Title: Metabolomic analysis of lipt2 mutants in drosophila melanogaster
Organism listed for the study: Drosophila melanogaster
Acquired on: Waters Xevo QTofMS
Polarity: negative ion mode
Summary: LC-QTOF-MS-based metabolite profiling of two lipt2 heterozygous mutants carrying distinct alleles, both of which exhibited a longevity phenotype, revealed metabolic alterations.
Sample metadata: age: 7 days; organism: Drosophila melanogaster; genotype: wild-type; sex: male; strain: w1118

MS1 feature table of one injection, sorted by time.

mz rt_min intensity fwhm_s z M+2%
60.020 10.92 1.0e1 3 - -
218.006 10.93 1.1e1 4 - -
89.021 10.93 1.0e1 5 - -
163.070 10.94 9.1e0 4 - -
154.998 10.94 5.1e0 6 - -
105.023 10.94 4.1e0 8 - -
120.039 10.95 7.1e0 4 - -
102.960 10.95 6.1e0 15 - -
155.073 10.96 6.1e0 4 - -
125.047 10.98 6.5e0 6 - -
91.003 10.99 8.1e0 8 - -
89.024 11.00 1.1e1 4 - -
158.989 11.00 9.4e0 15 - -
128.004 11.01 7.1e0 8 - -
60.017 11.01 7.1e0 12 - -
61.016 11.01 4.1e0 10 - -
155.066 11.03 9.1e0 6 - -
187.006 11.05 4.0e0 7 - -
111.084 11.05 3.0e0 7 - -
174.991 11.07 3.0e0 8 - -
284.995 11.08 2.0e0 5 - -
191.088 11.10 3.0e0 4 - -
105.020 11.13 5.1e0 8 - -
157.998 11.15 4.1e0 4 - -
224.124 11.16 5.6e0 4 - -
73.029 11.16 3.0e0 6 - -
70.948 11.16 2.0e0 5 - -
373.257 11.17 9.1e0 3 - -
89.024 11.19 7.1e0 8 - -
101.026 11.19 3.0e0 13 - -
91.002 11.20 5.1e0 8 - -
61.017 11.20 3.0e0 3 - -
60.021 11.21 6.6e0 4 - -
105.021 11.24 4.1e0 4 - -
89.021 11.26 1.0e1 6 - -
116.973 11.26 6.1e0 9 - -
125.041 11.27 5.1e0 6 - -
135.046 11.27 3.0e0 8 - -
888.923 11.28 1.3e1 6 - -
128.034 11.28 3.0e0 8 - -
